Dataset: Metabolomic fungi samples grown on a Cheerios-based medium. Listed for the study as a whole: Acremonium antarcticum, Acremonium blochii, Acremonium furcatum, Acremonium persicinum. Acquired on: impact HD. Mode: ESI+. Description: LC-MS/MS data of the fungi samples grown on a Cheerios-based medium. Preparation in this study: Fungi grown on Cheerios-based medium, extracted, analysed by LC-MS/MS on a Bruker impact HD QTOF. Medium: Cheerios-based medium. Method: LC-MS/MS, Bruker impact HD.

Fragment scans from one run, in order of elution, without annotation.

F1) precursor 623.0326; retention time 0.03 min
above 10% of base peak:
331.9556 351.9613 393.9698 413.9722 415.9693 455.9878 475.9930 477.9862 540.0058 541.0132 558.0191 623.0320
below 10%:
226.9761 247.9309 269.9401 274.9320 287.9464 289.9444 329.9621 333.9501 353.9528 373.9668 457.9885 478.9833 495.9973

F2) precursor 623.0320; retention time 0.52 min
above 10% of base peak:
413.9751 415.9712 455.9906 475.9925 477.9885 540.0049 541.0068 558.0165 623.0323
below 10%:
168.0037 248.9807 269.9375 289.9408 331.9531 333.9435 351.2161 351.9562 373.9625 393.9643 395.9604 457.9911 478.9896 559.0152

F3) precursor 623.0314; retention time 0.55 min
above 10% of base peak:
415.9772 455.9863 475.9908 477.9893 540.0070 558.0149 623.0303
below 10%:
289.9456 331.9508 351.9598 353.9564 393.9724 413.9763 457.9790 541.0054

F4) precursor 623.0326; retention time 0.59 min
above 10% of base peak:
331.9537 393.9672 413.9750 415.9714 455.9851 475.9919 477.9904 540.0049 541.0140 558.0192 623.0305
below 10%:
245.9361 248.9212 287.9463 289.9433 290.9278 291.9374 329.9655 351.9570 353.9532 391.9741 457.9797 478.9865 539.9495 559.0362

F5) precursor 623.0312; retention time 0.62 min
above 10% of base peak:
331.9491 351.9608 393.9722 413.9764 415.9729 455.9852 475.9898 477.9897 540.0055 541.0067 558.0148 623.0331
below 10%:
204.9787 247.9335 269.9372 287.9497 289.9374 290.9283 291.9396 329.9575 353.9552 373.9622 391.9810 414.9598 457.9847 494.0078 559.0120

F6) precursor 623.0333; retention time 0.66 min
above 10% of base peak:
331.9503 393.9706 413.9775 415.9727 455.9851 475.9933 477.9908 540.0061 541.0094 558.0175 623.0320
below 10%:
167.9989 269.9384 274.9401 289.9454 290.9349 291.9427 311.0035 329.9615 349.9628 353.9569 354.9425 395.9669 411.9747 416.9514 457.9678 476.9920 559.0191

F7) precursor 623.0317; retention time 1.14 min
above 10% of base peak:
393.9726 413.9772 415.9681 455.9889 475.9930 477.9893 540.0054 558.0178 623.0336
below 10%:
289.9435 291.9395 311.9464 331.9525 333.9490 351.9604 353.9619 411.9829 457.9823 478.9910 541.0007 559.0149

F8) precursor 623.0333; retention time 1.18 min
above 10% of base peak:
393.9716 415.9719 455.9905 475.9935 477.9895 540.0071 558.0127 623.0319
below 10%:
247.9371 269.9375 290.9290 291.9452 331.9517 349.9665 351.9559 352.9388 413.9790 541.0062

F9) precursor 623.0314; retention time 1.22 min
above 10% of base peak:
351.9628 393.9669 413.9770 415.9718 455.9843 475.9922 477.9876 540.0042 558.0181 623.0314
below 10%:
247.9285 269.9378 274.9301 287.9568 290.9301 291.9410 309.9496 331.9559 353.9547 373.9668 394.9748 494.0052 541.0059 559.0215

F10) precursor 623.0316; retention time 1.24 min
above 10% of base peak:
393.9701 413.9767 415.9760 455.9904 475.9949 477.9875 540.0067 541.0093 558.0142 623.0322
below 10%:
125.9902 204.9723 269.9354 287.9453 289.9424 291.9379 292.9280 329.9587 331.9557 476.9959 478.9930

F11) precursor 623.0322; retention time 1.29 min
above 10% of base peak:
393.9719 455.9875 475.9964 477.9898 540.0042 541.0089 558.0152 623.0316
below 10%:
287.9446 289.9404 291.9355 329.9582 331.9557 351.9615 411.9858 413.9826 415.9725 457.9815 496.0060 559.0152 602.0195

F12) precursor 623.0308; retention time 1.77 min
above 10% of base peak:
393.9728 415.9751 455.9844 457.9855 475.9915 477.9874 540.0047 541.0158 558.0153 623.0338
below 10%:
287.9426 289.9451 291.9322 292.9265 311.9476 329.9523 331.9543 351.9590 353.9536 395.9669 413.9765 478.9864

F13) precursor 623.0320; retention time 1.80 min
above 10% of base peak:
393.9709 413.9774 415.9743 455.9831 475.9928 477.9925 540.0070 541.0063 558.0214 623.0313
below 10%:
125.9912 248.9814 254.9290 269.9356 289.9473 311.9476 331.9514 351.9590 395.9651 494.0062

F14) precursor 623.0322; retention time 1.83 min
above 10% of base peak:
393.9705 455.9897 475.9974 477.9928 540.0070 558.0175 623.0319
below 10%:
185.9472 207.9795 269.9304 287.9519 290.9285 331.9574 351.9586 373.9712 395.9609 413.9773 415.9731 457.9815 478.9779 541.0093

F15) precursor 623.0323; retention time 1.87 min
above 10% of base peak:
393.9700 455.9912 475.9920 477.9869 540.0056 558.0168 623.0321
below 10%:
125.9914 247.9289 267.9400 272.9340 289.9488 290.9283 291.9380 329.9562 331.9533 349.9718 351.9592 353.9520 391.9746 411.9785 413.9763 415.9716 457.9836 541.0065

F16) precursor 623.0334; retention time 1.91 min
above 10% of base peak:
393.9733 415.9732 455.9845 475.9899 477.9882 540.0051 558.0186 623.0336
below 10%:
287.9436 289.9416 290.9274 291.9349 331.9528 351.9572 353.9463 371.9592 413.9738 457.9868 541.0083 559.0185

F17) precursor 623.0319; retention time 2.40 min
above 10% of base peak:
475.9947 477.9907 540.0038 558.0183 623.0317
below 10%:
245.9350 331.9540 333.9457 354.9457 373.9613 393.9705 413.9804 415.9722 455.9886 457.9842 494.0042 541.0167 559.0281

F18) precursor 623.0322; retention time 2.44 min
above 10% of base peak:
393.9712 413.9699 415.9707 455.9875 475.9915 477.9894 540.0055 558.0158 623.0324
below 10%:
206.9680 289.9413 311.9430 329.9575 331.9539 333.9385 349.9679 351.9591 373.9688 416.9800 457.9868 478.9948 541.0087

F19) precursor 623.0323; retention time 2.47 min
above 10% of base peak:
331.9530 393.9685 413.9785 455.9929 475.9936 477.9880 540.0059 558.0118 623.0320
below 10%:
287.9528 289.9449 290.9253 351.9607 373.9639 415.9759 478.9805 541.0020 603.0163

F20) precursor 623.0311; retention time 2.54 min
above 10% of base peak:
269.9381 393.9706 415.9706 455.9859 475.9904 477.9891 540.0033 558.0182 623.0293
below 10%:
125.9900 274.9278 289.9415 291.9422 331.9507 353.0124 353.9524 373.9673 413.9763 457.9841 476.9930 478.9870 541.0062

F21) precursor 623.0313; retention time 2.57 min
above 10% of base peak:
331.9530 393.9694 415.9735 455.9833 475.9969 477.9895 540.0070 541.0080 558.0157 623.0341
below 10%:
204.9719 247.9304 287.9513 289.9463 349.9679 351.9662 372.9534 391.9758 413.9785 559.0198

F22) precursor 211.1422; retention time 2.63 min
above 10% of base peak:
119.0500 137.0588 147.0431 165.0546 166.0584
below 10%:
109.0656 123.0424 150.0299 151.0385 193.0480

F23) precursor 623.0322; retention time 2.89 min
above 10% of base peak:
331.9542 393.9721 475.9943 477.9927 540.0046 541.0071 558.0121 623.0336
below 10%:
125.9895 248.9794 289.9437 290.9273 311.1135 323.1493 351.9567 352.9402 353.9600 373.9607 374.9716 413.9788 415.9743 455.9846 457.9803 478.9933 559.0121

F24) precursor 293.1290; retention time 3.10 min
above 10% of base peak:
236.0549 237.0593 293.1268
below 10%:
237.1085 245.0813

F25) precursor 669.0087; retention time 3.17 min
above 10% of base peak:
345.0015 346.0048 346.9983
below 10%:
169.9763 171.9744 274.9979 276.9952 343.9930 348.0061 348.9962 364.9909

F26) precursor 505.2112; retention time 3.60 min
above 10% of base peak:
116.0686 232.0517 302.1307 303.1347 304.1273 348.1376 390.1458
below 10%:
70.0644 123.0418 305.1290 313.1637 417.1986

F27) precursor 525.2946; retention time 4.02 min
above 10% of base peak:
123.0807 151.0373 181.0843 219.1467 247.0616 267.1182 327.1368 465.2753 491.1672 525.2965
below 10%:
120.0817 123.0411 152.0680 193.0820 195.0970 197.0832 209.0785 227.1234 237.1083 241.1201 245.1136 248.0629 255.1204 263.1281 269.1280 453.2143 466.2767 509.1813

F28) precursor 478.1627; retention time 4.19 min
above 10% of base peak:
390.1464 391.1503 392.1441 393.1386
below 10%:
360.1353 400.1743 436.1524 478.1637

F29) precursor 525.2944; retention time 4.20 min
above 10% of base peak:
465.2742 525.2953
below 10%:
267.1216 275.1015 276.1086 466.2776

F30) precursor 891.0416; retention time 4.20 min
above 10% of base peak:
369.2499 426.2722 427.2738 511.3246 512.3266 531.2630 567.3494 652.4059 751.4785 752.4763
below 10%:
123.0813 137.0561 181.0867 195.1004 197.0782 199.1440 284.1945 298.2097 369.1933 412.2524 468.2818 497.3041 513.3400 515.2440 568.3511 633.4398 653.3994 889.4579

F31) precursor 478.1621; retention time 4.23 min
above 10% of base peak:
390.1471 391.1463 392.1446 393.1378 436.1582
below 10%:
97.0652 123.0399 131.0691 137.0588 139.1105 179.0710 189.1248 195.1034 200.1046 212.1049 237.1093 246.0232 247.0904 251.0841 251.1227 253.1390 277.1400 360.1472 400.1770 418.1384 437.1560 475.2239 478.1617

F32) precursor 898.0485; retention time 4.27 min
above 10% of base peak:
284.1965 369.2502 426.2694 427.2735 482.2962 511.3241 512.3274 581.3669 666.4163 765.4828
below 10%:
369.1907 370.2505 412.2539 454.2997 497.3082 513.3267 652.3427 667.4194 766.4924 879.5015

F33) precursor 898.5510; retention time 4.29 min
above 10% of base peak:
284.1946 360.1354 369.1936 369.2493 412.2553 426.2719 448.1536 449.1543 450.1481 451.1562 482.2990 497.3079 511.3239 512.3283 581.3641 652.3461 666.4211 765.4859 766.4883
below 10%:
270.1757 355.2318 362.1310 427.2726 454.3066 498.3109 513.3259 582.3704 667.4092

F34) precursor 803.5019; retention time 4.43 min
above 10% of base peak:
100.1118 256.1661 383.2641 398.2424 399.2461 548.3474 676.4001 803.5070
below 10%:
123.0427 137.0559 156.1010 181.0844 227.1750 257.1677 283.1151 371.2209 376.2618 400.2567 411.2195 449.2728 549.3366 677.4001

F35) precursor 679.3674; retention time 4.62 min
above 10% of base peak:
123.0401 137.0586 139.0746 181.0862 195.0984 197.0792 313.1093 321.1644 323.1474 341.1013 342.1050 343.1141 351.1779 352.1804 679.3650
below 10%:
123.0784 209.0766 211.0923 237.1085 251.1230 263.1256 307.1464 312.1037 321.1327 325.1627 337.1596 390.1410 677.3436

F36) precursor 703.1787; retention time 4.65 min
above 10% of base peak:
123.0424 137.0565 341.1031 342.1048 363.0824 364.0861
below 10%:
181.0831 195.1017 197.0784 209.0808 211.0930 223.0917 235.1291 237.1098 239.1275 251.1243 253.1064 255.1175 267.1207 271.1179 295.1538 341.1554 342.1642 343.1193 345.1558 349.1653 349.1974 701.3388

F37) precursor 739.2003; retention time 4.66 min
above 10% of base peak:
363.0840 364.0872 381.0948 382.0985

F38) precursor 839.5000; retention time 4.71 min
above 10% of base peak:
839.5008
below 10%:
428.2350 811.5053

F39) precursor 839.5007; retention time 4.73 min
above 10% of base peak:
839.5005
below 10%:
632.3726 645.3847

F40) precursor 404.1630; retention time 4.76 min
above 10% of base peak:
272.0889 287.1099 316.1466 317.1490 318.1447 319.1347
below 10%:
97.0598 98.0660 137.0567 255.1186 289.1075

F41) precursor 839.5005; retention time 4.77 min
above 10% of base peak:
123.0424 209.0780 343.1177 403.1993 423.2053 427.1990 839.4996
below 10%:
97.0656 179.1023 181.0857 195.0978 197.0781 235.1350 237.1121 253.1027 254.1177 255.1165 267.1245 281.1319 293.1371 295.1496 344.1155 349.1651 395.2043 453.2463 467.2627 481.2375 493.2853

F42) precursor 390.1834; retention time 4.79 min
above 10% of base peak:
322.1791 330.1620 331.1649 332.1591 359.1642 360.1691 361.1625 390.1833
below 10%:
232.0525 286.1001 301.1225 302.0963 354.2063

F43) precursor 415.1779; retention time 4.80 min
above 10% of base peak:
163.0386 164.0407 353.2119 413.2312
below 10%:
191.1785

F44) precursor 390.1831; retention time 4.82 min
above 10% of base peak:
322.1806 330.1624 331.1658 332.1608 359.1639 360.1695 361.1605 390.1837
below 10%:
232.0508 246.0694 286.0991 301.1239 302.0928 323.1837 333.1620 344.1435 354.2060 388.2769

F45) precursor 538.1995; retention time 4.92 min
above 10% of base peak:
131.0480 302.1300 450.1833 451.1864 452.1810
below 10%:
103.0537 123.0405 193.0839 223.0930 237.1079 238.1161 330.1637 453.1796 454.1737 496.1892

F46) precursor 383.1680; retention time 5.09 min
above 10% of base peak:
267.1404 311.2015 312.2054 339.1234
below 10%:
93.0687 107.0851 109.0997 121.1010 123.1157 135.1160 137.0571 211.1460 225.1278 242.1290 253.1216 269.1511 282.1632 293.0931 296.1765 312.1771 337.1832 354.1458 355.1904

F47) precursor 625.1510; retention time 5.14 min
above 10% of base peak:
622.0296 625.1519
below 10%:
123.0418 137.0574 179.0673 209.0774 237.1107 323.1475 393.9710 455.9821 477.9877 540.0050 623.0357

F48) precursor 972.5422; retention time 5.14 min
above 10% of base peak:
199.1069 217.1336 318.1810 320.1602 321.1658 346.1749 347.1780 360.1916 361.1977 397.2417 445.2454 446.2486 457.2464 502.2667 539.3187 542.2994 543.3021 638.3896 639.3912 756.4316 774.4575 841.4841
below 10%:
120.0788 447.2486 738.4113 757.4271 842.4843 922.5306

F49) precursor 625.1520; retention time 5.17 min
above 10% of base peak:
622.0293 625.1535
below 10%:
123.0405 123.0786 137.0580 197.0798 267.1191 393.9703 477.9908 540.0028 558.0204 569.0915 623.0327

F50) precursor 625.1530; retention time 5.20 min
above 10% of base peak:
622.0315 625.1531
below 10%:
137.0573 251.1266 323.1479 393.9727 477.9922 540.0065 623.0344

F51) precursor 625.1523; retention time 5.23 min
above 10% of base peak:
622.0296 623.0317 625.1517
below 10%:
123.0412 209.0789 393.9694 415.9702 477.9920 540.0068
